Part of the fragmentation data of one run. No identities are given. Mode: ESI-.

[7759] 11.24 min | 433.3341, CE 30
118.968 → 100.0
139.965 → 49.2
163.037 → 60.9
203.180 → 88.1
296.022 → 53.0

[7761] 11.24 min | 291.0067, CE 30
127.000 → 100.0
127.036 → 3.6
141.015 → 46.1
141.051 → 3.5
232.923 → 3.8

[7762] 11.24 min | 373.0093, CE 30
127.000 → 100.0
141.015 → 72.5
141.052 → 5.6
331.267 → 7.9

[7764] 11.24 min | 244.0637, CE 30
159.359 → 3.1
166.032 → 15.1
184.042 → 100.0

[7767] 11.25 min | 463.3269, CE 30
106.917 → 7.6
125.924 → 8.1
217.002 → 100.0
217.039 → 8.4
339.710 → 8.8
403.308 → 34.4

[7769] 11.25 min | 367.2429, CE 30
75.937 → 7.5
174.992 → 12.4
202.986 → 100.0
217.001 → 75.9
217.038 → 9.5
309.766 → 7.4

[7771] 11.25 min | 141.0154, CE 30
71.195 → 90.1
90.293 → 97.2
98.349 → 100.0
104.044 → 98.5

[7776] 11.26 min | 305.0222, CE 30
141.015 → 100.0
141.052 → 3.3

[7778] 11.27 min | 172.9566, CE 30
154.946 → 100.0
172.957 → 19.4

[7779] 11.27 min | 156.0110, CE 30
78.972 → 1.5
79.979 → 3.4
92.049 → 43.9
156.011 → 100.0

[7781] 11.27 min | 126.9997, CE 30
85.934 → 100.0
117.840 → 99.0

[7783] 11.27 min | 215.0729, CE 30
92.049 → 1.3
93.052 → 1.2
143.999 → 2.7
147.100 → 5.1
149.115 → 11.3
154.946 → 36.6
172.956 → 5.7
196.993 → 4.7
215.073 → 100.0

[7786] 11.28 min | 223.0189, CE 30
99.005 → 4.3
141.015 → 100.0

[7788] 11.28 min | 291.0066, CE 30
127.000 → 100.0
127.036 → 4.7
141.015 → 47.8
232.924 → 4.8

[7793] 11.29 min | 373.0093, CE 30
127.000 → 100.0
141.015 → 70.2
209.003 → 4.7
331.266 → 10.4

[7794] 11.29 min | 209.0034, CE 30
76.968 → 4.4
84.989 → 4.2
127.000 → 100.0
141.016 → 14.9
191.056 → 3.1

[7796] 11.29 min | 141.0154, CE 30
84.373 → 86.9
121.743 → 100.0

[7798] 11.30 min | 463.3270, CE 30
118.100 → 11.5
153.136 → 12.3
217.003 → 100.0
274.699 → 11.3
403.306 → 48.4

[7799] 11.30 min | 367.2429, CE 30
160.976 → 11.2
174.991 → 35.2
197.966 → 8.4
202.986 → 100.0
203.190 → 11.7
217.002 → 79.8
322.850 → 9.3

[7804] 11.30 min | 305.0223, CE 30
141.015 → 100.0
141.052 → 4.2

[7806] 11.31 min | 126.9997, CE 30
83.382 → 100.0

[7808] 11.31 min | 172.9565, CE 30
154.946 → 100.0
172.957 → 20.6

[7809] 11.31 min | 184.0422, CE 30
76.968 → 6.5
94.979 → 4.1
166.032 → 11.7
166.085 → 0.6
182.027 → 2.3
184.042 → 100.0

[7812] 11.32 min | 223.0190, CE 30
99.005 → 5.2
141.015 → 100.0

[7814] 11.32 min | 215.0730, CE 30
143.999 → 1.4
147.099 → 5.1
149.115 → 12.1
154.946 → 35.3
159.010 → 1.3
172.957 → 6.4
196.993 → 5.0
215.073 → 100.0

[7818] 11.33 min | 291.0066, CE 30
127.000 → 100.0
141.015 → 47.9

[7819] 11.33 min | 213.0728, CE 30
92.049 → 13.8
93.052 → 21.5
136.042 → 14.7
137.046 → 9.4
141.000 → 16.6
142.003 → 19.9
147.100 → 51.6
148.112 → 9.1
149.115 → 100.0
156.011 → 8.5
157.015 → 14.4

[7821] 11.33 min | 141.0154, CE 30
71.629 → 83.2
78.286 → 100.0

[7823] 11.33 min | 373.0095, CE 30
127.000 → 100.0
141.015 → 77.7
141.052 → 5.6
209.003 → 4.9
331.266 → 9.1

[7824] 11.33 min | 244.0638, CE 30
166.031 → 5.8
184.042 → 100.0

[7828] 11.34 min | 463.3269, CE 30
198.255 → 24.5
217.002 → 100.0
217.038 → 16.2
403.305 → 19.7

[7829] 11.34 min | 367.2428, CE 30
174.991 → 34.2
202.986 → 100.0
217.002 → 61.9
274.926 → 7.2
312.091 → 8.1

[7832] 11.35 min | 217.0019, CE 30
132.980 → 4.2
156.941 → 4.9
174.991 → 100.0
217.002 → 79.0

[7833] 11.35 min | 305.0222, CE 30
141.015 → 100.0
141.051 → 3.7

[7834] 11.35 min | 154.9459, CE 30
72.992 → 30.2
94.979 → 1.6
126.117 → 1.6
154.946 → 100.0

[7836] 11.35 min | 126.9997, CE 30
91.903 → 100.0

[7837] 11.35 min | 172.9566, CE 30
154.946 → 100.0
172.956 → 20.3

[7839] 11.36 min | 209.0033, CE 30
76.968 → 4.1
84.989 → 6.9
127.000 → 100.0
141.016 → 20.5

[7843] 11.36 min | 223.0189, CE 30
99.005 → 3.6
141.015 → 100.0

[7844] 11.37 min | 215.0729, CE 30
93.052 → 1.5
138.038 → 1.2
143.999 → 1.1
147.100 → 5.5
149.115 → 12.7
154.946 → 36.5
172.957 → 6.4
196.992 → 3.9
215.073 → 100.0

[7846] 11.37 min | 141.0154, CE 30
76.256 → 100.0
91.471 → 84.6
95.184 → 96.3
128.217 → 92.1

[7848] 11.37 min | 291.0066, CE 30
127.000 → 100.0
127.036 → 3.8
141.015 → 47.6

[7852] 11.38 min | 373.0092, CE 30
127.000 → 100.0
141.015 → 71.5
331.267 → 10.6

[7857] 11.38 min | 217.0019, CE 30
132.980 → 4.8
156.942 → 4.0
174.991 → 100.0
217.002 → 75.7

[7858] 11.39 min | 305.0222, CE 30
141.015 → 100.0
141.051 → 3.3

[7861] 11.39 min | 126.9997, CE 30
80.625 → 100.0

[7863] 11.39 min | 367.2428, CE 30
88.006 → 6.3
168.799 → 7.9
174.991 → 15.6
200.128 → 14.7
202.986 → 100.0
217.002 → 78.5
318.864 → 6.3

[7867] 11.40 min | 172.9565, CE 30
154.946 → 100.0
172.956 → 20.9

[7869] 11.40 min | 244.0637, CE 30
166.032 → 9.9
184.042 → 100.0

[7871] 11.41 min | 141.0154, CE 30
104.427 → 97.5
108.792 → 100.0

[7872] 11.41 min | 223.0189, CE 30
99.005 → 4.1
141.015 → 100.0

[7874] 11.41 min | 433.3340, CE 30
118.968 → 100.0
141.951 → 65.6
203.181 → 94.0
327.820 → 62.8
399.694 → 68.3

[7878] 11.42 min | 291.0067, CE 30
127.000 → 100.0
141.015 → 43.7
232.922 → 3.5

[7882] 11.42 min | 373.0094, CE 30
127.000 → 100.0
141.015 → 70.3
141.052 → 6.4
331.267 → 9.9

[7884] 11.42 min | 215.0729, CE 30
93.052 → 2.3
143.999 → 1.4
147.099 → 6.4
149.115 → 10.3
154.946 → 35.5
172.957 → 6.7
196.993 → 4.3
215.073 → 100.0

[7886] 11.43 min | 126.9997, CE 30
76.840 → 100.0

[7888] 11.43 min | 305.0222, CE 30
141.015 → 100.0
141.051 → 4.2

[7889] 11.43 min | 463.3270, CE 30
203.189 → 8.4
217.002 → 100.0
217.040 → 9.1
388.683 → 7.1
403.306 → 40.1
408.108 → 7.5

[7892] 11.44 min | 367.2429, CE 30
174.990 → 19.7
202.987 → 100.0
217.002 → 56.6
267.812 → 7.9

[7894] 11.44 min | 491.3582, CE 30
84.997 → 22.0
92.871 → 24.9
147.892 → 21.5
176.986 → 28.7
203.189 → 22.0
340.277 → 21.9
391.233 → 100.0
409.245 → 31.0

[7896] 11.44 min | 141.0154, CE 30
76.186 → 100.0
99.817 → 92.7
122.415 → 92.7

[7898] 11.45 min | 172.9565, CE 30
154.946 → 100.0
172.956 → 19.9

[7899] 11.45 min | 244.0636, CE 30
166.032 → 5.2
184.042 → 100.0
203.181 → 3.1

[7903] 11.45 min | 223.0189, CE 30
99.005 → 3.9
141.015 → 100.0
141.050 → 4.0

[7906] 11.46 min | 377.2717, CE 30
125.123 → 13.2
138.090 → 15.0
197.084 → 100.0

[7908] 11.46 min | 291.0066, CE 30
127.000 → 100.0
127.036 → 4.0
141.015 → 50.5

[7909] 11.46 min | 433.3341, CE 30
70.995 → 55.3
118.968 → 100.0
157.840 → 61.6
203.195 → 71.3
394.919 → 58.5

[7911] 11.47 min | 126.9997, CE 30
80.612 → 83.1
119.697 → 100.0

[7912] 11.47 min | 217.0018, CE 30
132.980 → 4.2
156.942 → 3.4
174.991 → 100.0
198.196 → 3.1
217.002 → 70.1

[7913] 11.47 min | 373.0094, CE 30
127.000 → 100.0
141.015 → 74.2
331.267 → 10.0

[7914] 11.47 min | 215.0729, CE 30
93.052 → 3.1
143.999 → 1.4
147.100 → 5.9
149.115 → 10.4
154.946 → 34.4
172.956 → 6.1
196.992 → 3.1
215.073 → 100.0

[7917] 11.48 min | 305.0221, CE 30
141.015 → 100.0
141.051 → 4.1

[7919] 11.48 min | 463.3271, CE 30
217.002 → 100.0
217.039 → 10.4
272.889 → 8.3
397.731 → 7.4
403.305 → 39.3

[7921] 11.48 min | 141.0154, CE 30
70.187 → 100.0

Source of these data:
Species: Homo sapiens
Instrument: Thermo Q Exactive Plus Orbitrap
Study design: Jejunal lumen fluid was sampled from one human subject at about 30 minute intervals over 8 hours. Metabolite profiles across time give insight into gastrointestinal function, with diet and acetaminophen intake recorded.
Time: time point 2
Method: CSH, negative mode
Material: jejunum lumen supernatant
Sample: factor: Time point 2
Study: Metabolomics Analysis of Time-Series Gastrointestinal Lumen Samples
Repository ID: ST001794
